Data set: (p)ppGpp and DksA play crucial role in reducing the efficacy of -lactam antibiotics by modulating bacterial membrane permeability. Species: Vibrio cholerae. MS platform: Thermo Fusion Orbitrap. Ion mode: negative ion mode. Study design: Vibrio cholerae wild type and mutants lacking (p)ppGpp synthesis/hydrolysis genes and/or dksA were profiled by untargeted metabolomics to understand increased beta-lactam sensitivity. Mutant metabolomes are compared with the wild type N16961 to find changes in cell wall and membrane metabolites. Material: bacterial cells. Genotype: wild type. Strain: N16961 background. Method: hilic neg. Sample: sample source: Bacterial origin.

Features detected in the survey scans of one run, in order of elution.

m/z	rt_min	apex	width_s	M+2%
302.007	4.57	9.6e3	37	-
338.019	4.57	7.7e3	18	-
396.154	4.60	1.5e4	12	-
193.035	4.60	7.2e3	16	-
219.845	4.60	6.3e3	37	-
280.104	4.63	3.7e4	21	-
188.046	4.63	1.5e4	27	-
268.793	4.63	8.7e3	30	-
276.825	4.63	8.4e3	30	-
280.812	4.63	6.8e3	30	-
329.183	4.63	6.3e3	7	-
312.734	4.63	5.9e3	23	-
283.069	4.66	4.8e4	11	-
214.049	4.66	3.8e4	25	-
135.030	4.66	1.9e4	32	-
358.014	4.66	1.4e4	18	-
140.986	4.66	8.4e3	186	-
127.015	4.66	5.8e3	32	-
374.802	4.66	5.7e3	14	-
118.969	4.66	5.5e3	25	-
100.933	4.66	5.1e3	12	-
204.020	4.69	4.2e4	25	-
228.064	4.69	3.6e4	30	-
227.140	4.69	1.8e4	34	-
196.073	4.69	1.3e4	12	-
198.075	4.69	9.3e3	23	-
615.789	4.69	7.3e3	12	-
300.009	4.69	7.2e3	41	-
159.103	4.69	5.9e3	14	-
83.050	4.69	5.0e3	7	-
356.017	4.72	3.1e4	21	-
380.062	4.72	2.1e4	19	-
366.046	4.72	2.1e4	21	-
127.040	4.72	2.0e4	12	-
505.879	4.72	1.4e4	21	-
242.052	4.72	1.3e4	18	-
429.950	4.72	1.1e4	18	-
212.090	4.72	1.0e4	34	-
131.084	4.72	6.8e3	41	-
340.043	4.72	6.6e3	16	-
213.880	4.72	5.7e3	34	-
171.030	4.75	1.5e4	12	-
143.035	4.75	1.2e4	19	-
579.812	4.75	7.8e3	16	-
507.877	4.75	6.8e3	16	-
575.150	4.75	6.5e3	9	-
413.976	4.75	6.0e3	12	-
160.061	4.75	5.5e3	32	-
543.854	4.75	5.3e3	12	-
540.169	4.78	5.3e4	7	-
162.842	4.78	5.3e4	9	-
220.971	4.78	5.0e4	9	-
406.630	4.78	4.4e4	34	-
184.831	4.78	3.6e4	41	-
391.994	4.78	3.2e4	19	-
551.106	4.78	2.6e4	11	-
345.080	4.78	2.6e4	7	-
465.926	4.78	2.2e4	18	-
467.924	4.78	2.1e4	19	-
222.968	4.78	2.1e4	7	-
393.991	4.78	2.0e4	19	-
166.834	4.78	1.6e4	7	-
320.718	4.78	1.4e4	39	-
213.017	4.78	1.4e4	27	-
161.842	4.78	1.3e4	16	-
503.882	4.78	1.3e4	21	-
412.091	4.78	1.2e4	14	-
625.038	4.78	1.2e4	7	-
194.997	4.78	1.1e4	9	-
149.045	4.78	1.1e4	16	-
414.088	4.78	1.0e4	9	-
553.103	4.78	1.0e4	11	-
469.921	4.78	9.8e3	16	-
338.689	4.78	9.2e3	108	-
135.031	4.78	8.9e3	28	-
302.746	4.78	8.8e3	35	-
207.051	4.78	7.2e3	16	-
689.721	4.78	7.2e3	16	-
136.893	4.78	7.1e3	41	-
156.866	4.78	6.3e3	18	-
395.988	4.78	5.4e3	12	-
161.045	4.81	1.3e4	32	-
297.083	4.81	1.3e4	14	-
159.066	4.81	1.1e4	14	-
160.844	4.81	9.5e3	39	-
547.976	4.81	8.6e3	9	-
541.856	4.81	8.6e3	16	-
431.947	4.81	8.4e3	18	-
584.595	4.81	6.6e3	11	-
174.978	4.84	4.2e4	11	-
228.908	4.84	3.8e4	12	-
279.858	4.84	3.3e4	9	-
302.841	4.84	3.2e4	9	-
192.949	4.84	2.9e4	9	-
277.861	4.84	2.8e4	12	-
257.028	4.84	2.8e4	9	-
304.838	4.84	2.3e4	11	-
340.814	4.84	1.9e4	11	-
238.937	4.84	1.8e4	12	-
286.867	4.84	1.6e4	11	-
